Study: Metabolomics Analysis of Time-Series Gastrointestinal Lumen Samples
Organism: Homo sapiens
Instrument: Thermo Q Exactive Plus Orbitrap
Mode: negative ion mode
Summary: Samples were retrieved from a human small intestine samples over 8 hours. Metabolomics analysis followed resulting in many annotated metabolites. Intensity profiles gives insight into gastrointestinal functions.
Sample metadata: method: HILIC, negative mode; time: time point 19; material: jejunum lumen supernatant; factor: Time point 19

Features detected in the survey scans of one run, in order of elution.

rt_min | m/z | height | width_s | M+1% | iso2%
10.11 | 246.959 | 1.7e5 | 6 | - | -
10.11 | 294.879 | 1.6e5 | 3 | - | -
10.11 | 304.908 | 1.3e5 | 4 | - | -
10.11 | 150.945 | 8.8e4 | 7 | 13 | -
10.11 | 266.924 | 7.1e4 | 3 | - | -
10.11 | 206.971 | 6.5e4 | 4 | - | -
10.12 | 386.938 | 3.6e5 | 3 | 40 | 39
10.12 | 173.925 | 8.7e4 | 5 | - | -
10.12 | 500.919 | 7.9e4 | 2 | - | -
10.12 | 276.953 | 7.7e4 | 3 | - | -
10.12 | 115.988 | 6.8e4 | 2 | - | -
10.12 | 296.876 | 7.1e4 | 4 | - | -
10.13 | 148.948 | 2.1e5 | 3 | - | -
10.13 | 116.024 | 7.3e4 | 16 | - | -
10.13 | 289.948 | 7.1e4 | 3 | 27 | 32
10.13 | 136.908 | 1.4e5 | 3 | - | -
10.13 | 101.023 | 9.5e4 | 16 | - | -
10.13 | 340.945 | 9.0e4 | 4 | - | -
10.13 | 323.941 | 6.9e4 | 5 | - | -
10.13 | 324.937 | 6.2e4 | 5 | - | -
10.13 | 293.882 | 7.1e4 | 4 | - | -
10.13 | 226.965 | 4.0e5 | 10 | - | -
10.14 | 126.879 | 3.8e5 | 5 | - | -
10.14 | 169.873 | 7.2e4 | 7 | - | -
10.14 | 116.927 | 1.3e5 | 15 | - | -
10.14 | 228.963 | 6.2e4 | 8 | - | -
10.15 | 128.877 | 2.4e5 | 5 | 13 | -
10.15 | 102.955 | 9.6e4 | 2 | - | -
10.15 | 161.841 | 6.6e4 | 9 | - | -
10.17 | 164.835 | 2.4e5 | 17 | - | -
10.19 | 128.877 | 1.8e5 | 8 | - | -
10.19 | 294.953 | 6.5e4 | 12 | - | -
10.21 | 146.937 | 1.6e5 | 5 | - | -
10.21 | 96.968 | 6.8e4 | 3 | - | -
10.21 | 160.975 | 2.5e5 | 1 | - | -
10.22 | 135.048 | 2.4e5 | 4 | - | -
10.22 | 75.007 | 7.6e4 | 2 | - | -
10.23 | 104.952 | 5.9e4 | 6 | - | -
10.24 | 160.975 | 2.1e5 | 6 | - | -
10.24 | 126.879 | 2.0e5 | 1 | - | -
10.25 | 104.952 | 6.5e4 | 2 | - | -
10.26 | 96.959 | 1.7e5 | 5 | - | -
10.26 | 135.048 | 2.5e5 | 4 | - | -
10.26 | 126.879 | 1.9e5 | 1 | - | -
10.26 | 75.007 | 7.4e4 | 2 | - | -
10.27 | 146.937 | 1.8e5 | 4 | - | -
10.28 | 94.924 | 5.9e4 | 6 | - | -
10.28 | 126.879 | 1.9e5 | 3 | - | -
10.31 | 195.050 | 5.8e4 | 11 | - | -
10.32 | 135.048 | 2.4e5 | 3 | - | -
10.33 | 146.937 | 2.0e5 | 4 | - | -
10.33 | 96.968 | 7.9e4 | 13 | - | -
10.33 | 92.926 | 8.8e4 | 15 | - | -
10.34 | 75.007 | 8.3e4 | 8 | - | -
10.34 | 132.866 | 3.6e5 | 19 | - | -
10.34 | 220.852 | 6.8e4 | 14 | - | -
10.35 | 104.952 | 6.4e4 | 5 | - | -
10.35 | 89.023 | 2.4e5 | 17 | - | -
10.35 | 135.048 | 2.2e5 | 1 | - | -
10.35 | 126.879 | 1.7e5 | 2 | - | -
10.36 | 146.937 | 2.2e5 | 1 | - | -
10.36 | 96.959 | 1.3e5 | 3 | - | -
10.37 | 130.982 | 6.6e4 | 4 | - | -
10.37 | 158.977 | 5.7e5 | 3 | - | -
10.37 | 162.838 | 4.5e5 | 2 | - | -
10.37 | 102.955 | 1.9e5 | 15 | - | -
10.37 | 126.879 | 1.8e5 | 1 | - | -
10.37 | 128.877 | 1.1e5 | 2 | - | -
10.37 | 104.952 | 6.8e4 | 3 | - | -
10.37 | 102.947 | 8.4e4 | 18 | - | -
10.39 | 146.937 | 2.3e5 | 2 | 3 | -
10.39 | 96.959 | 1.1e5 | 5 | - | -
10.39 | 310.930 | 7.5e4 | 7 | - | -
10.40 | 146.960 | 1.7e5 | 3 | - | -
10.40 | 164.926 | 1.4e5 | 24 | - | -
10.40 | 126.879 | 3.6e5 | 2 | - | -
10.40 | 242.943 | 2.9e5 | 6 | 5 | 1
10.40 | 440.887 | 6.4e4 | 2 | - | -
10.41 | 128.876 | 2.4e5 | 3 | 4 | -
10.41 | 288.936 | 2.1e5 | 7 | 16 | -
10.41 | 136.871 | 1.1e5 | 6 | 8 | -
10.42 | 130.964 | 8.6e4 | 1 | - | -
10.42 | 75.007 | 8.6e4 | 1 | - | -
10.43 | 146.937 | 2.4e5 | 2 | 2 | -
10.43 | 308.906 | 1.4e5 | 10 | - | -
10.43 | 130.964 | 1.1e5 | 1 | - | -
10.43 | 824.745 | 5.9e4 | 6 | - | -
10.43 | 178.948 | 5.1e5 | 10 | 4 | -
10.43 | 306.918 | 6.4e4 | 12 | - | -
10.43 | 520.811 | 6.1e4 | 7 | - | -
10.44 | 101.023 | 8.7e4 | 29 | - | -
10.44 | 564.828 | 5.0e5 | 7 | 11 | 8
10.44 | 132.866 | 3.0e5 | 3 | - | -
10.44 | 136.908 | 1.9e5 | 4 | - | -
10.44 | 694.787 | 1.5e5 | 5 | - | -
10.44 | 118.965 | 8.4e4 | 9 | - | -
10.44 | 225.896 | 7.3e4 | 8 | - | -
10.44 | 158.977 | 2.4e5 | 2 | - | -
10.44 | 176.951 | 1.6e5 | 9 | - | -
10.44 | 435.874 | 9.7e4 | 9 | 27 | -
10.44 | 629.808 | 9.6e4 | 5 | 23 | -
10.44 | 438.863 | 7.6e4 | 8 | - | -
10.44 | 98.905 | 7.2e4 | 72 | - | -
10.44 | 455.833 | 6.5e4 | 8 | - | -
10.44 | 499.850 | 6.3e4 | 4 | - | -
10.45 | 235.925 | 6.5e4 | 17 | - | -
10.45 | 102.947 | 1.0e5 | 5 | - | -
10.46 | 126.879 | 3.4e5 | 3 | - | -
10.47 | 174.995 | 1.3e5 | 4 | - | -
10.47 | 538.829 | 6.3e4 | 15 | - | -
10.48 | 632.816 | 1.2e5 | 14 | - | -
10.48 | 132.866 | 3.4e5 | 3 | - | -
10.48 | 102.947 | 1.0e5 | 2 | - | -
10.48 | 116.024 | 7.9e4 | 19 | - | -
10.49 | 128.876 | 2.2e5 | 3 | - | -
10.49 | 75.007 | 8.0e4 | 7 | - | -
10.50 | 89.023 | 2.4e5 | 9 | - | -
10.50 | 174.911 | 1.1e5 | 3 | - | -
10.50 | 175.000 | 5.8e4 | 4 | - | -
10.53 | 146.937 | 3.2e5 | 6 | - | -
10.53 | 102.947 | 1.2e5 | 3 | - | -
10.53 | 92.918 | 7.4e4 | 9 | - | -
10.54 | 162.838 | 3.5e5 | 5 | - | -
10.54 | 146.960 | 5.7e5 | 5 | - | -
10.54 | 502.858 | 1.9e5 | 19 | - | -
10.55 | 146.937 | 3.5e5 | 2 | - | -
10.56 | 294.884 | 1.2e5 | 33 | - | -
10.56 | 75.007 | 8.2e4 | 4 | - | -
10.58 | 102.947 | 1.3e5 | 4 | - | -
10.59 | 128.876 | 3.5e5 | 10 | - | -
10.59 | 92.918 | 7.9e4 | 4 | - | -
10.59 | 174.864 | 7.5e4 | 97 | - | -
10.59 | 408.872 | 6.8e4 | 21 | - | -
10.60 | 146.937 | 3.7e5 | 3 | - | -
10.61 | 89.023 | 1.8e5 | 2 | - | -
10.61 | 450.843 | 1.1e5 | 31 | - | -
10.61 | 174.948 | 7.1e4 | 7 | - | -
10.62 | 126.879 | 5.6e5 | 11 | - | -
10.62 | 372.900 | 2.7e5 | 35 | 8 | -
10.62 | 136.908 | 2.6e5 | 11 | 4 | 33
10.62 | 89.023 | 2.2e5 | 2 | - | -
10.62 | 136.871 | 1.5e5 | 2 | - | -
10.62 | 172.829 | 1.3e5 | 31 | 11 | -
10.62 | 174.946 | 7.3e4 | 7 | - | -
10.62 | 178.864 | 6.9e4 | 32 | - | -
10.63 | 182.895 | 1.2e5 | 140 | - | -
10.63 | 134.874 | 1.1e5 | 15 | - | -
10.64 | 180.898 | 3.6e5 | 153 | - | -
10.64 | 146.937 | 4.1e5 | 2 | - | -
10.65 | 75.007 | 7.7e4 | 5 | - | -
10.65 | 136.908 | 2.6e5 | 11 | - | -
10.65 | 92.918 | 7.8e4 | 27 | - | -
10.65 | 180.861 | 7.5e4 | 36 | - | -
10.66 | 320.885 | 2.9e5 | 75 | - | -
10.69 | 126.879 | 5.6e5 | 4 | - | -
10.69 | 146.937 | 4.6e5 | 4 | 3 | -
10.69 | 172.867 | 4.1e5 | 108 | - | -
10.69 | 170.832 | 2.4e5 | 92 | 7 | -
10.69 | 168.835 | 1.6e5 | 90 | - | -
10.69 | 134.874 | 1.1e5 | 4 | - | -
10.69 | 310.857 | 8.0e4 | 112 | - | -
10.69 | 116.024 | 7.3e4 | 11 | - | -
10.69 | 96.959 | 6.0e4 | 13 | - | -
10.70 | 89.023 | 2.3e5 | 11 | - | -
10.70 | 102.955 | 8.3e4 | 10 | - | -
10.72 | 134.874 | 8.3e4 | 15 | - | -
10.73 | 164.835 | 2.2e5 | 25 | - | -
10.73 | 75.007 | 7.1e4 | 10 | - | -
10.73 | 146.937 | 4.6e5 | 1 | - | -
10.75 | 102.947 | 1.8e5 | 9 | - | -
10.77 | 146.937 | 4.6e5 | 2 | - | -
10.79 | 126.879 | 4.1e5 | 2 | - | -
10.83 | 102.955 | 1.0e5 | 9 | - | -
10.83 | 126.879 | 4.0e5 | 1 | - | -
10.85 | 146.937 | 5.2e5 | 3 | - | -
10.85 | 96.968 | 6.6e4 | 4 | - | -
10.86 | 126.879 | 4.1e5 | 2 | - | -
10.86 | 101.023 | 8.5e4 | 24 | - | -
10.86 | 310.930 | 7.8e4 | 62 | - | -
10.87 | 388.873 | 7.0e4 | 71 | - | -
10.87 | 440.888 | 6.9e4 | 39 | - | -
10.87 | 89.023 | 2.2e5 | 2 | - | -
10.88 | 136.908 | 2.0e5 | 7 | - | -
10.89 | 126.879 | 4.2e5 | 4 | - | -
10.90 | 164.926 | 1.5e5 | 12 | - | -
10.90 | 102.955 | 1.0e5 | 2 | - | -
10.92 | 146.937 | 5.5e5 | 4 | - | -
10.92 | 136.871 | 7.0e4 | 5 | - | -
10.94 | 75.007 | 7.8e4 | 4 | - | -
10.95 | 102.947 | 1.8e5 | 1 | - | -
10.95 | 96.968 | 6.9e4 | 6 | - | -
10.96 | 146.937 | 5.6e5 | 1 | - | -
10.96 | 164.926 | 1.5e5 | 90 | - | -
10.96 | 126.879 | 3.7e5 | 3 | - | -
10.97 | 146.937 | 5.6e5 | 1 | - | -
10.97 | 136.908 | 1.9e5 | 10 | - | -
10.97 | 96.968 | 7.6e4 | 4 | - | -
10.98 | 75.007 | 7.4e4 | 2 | - | -
11.00 | 102.955 | 1.0e5 | 4 | - | -
11.01 | 138.905 | 6.2e4 | 70 | - | -
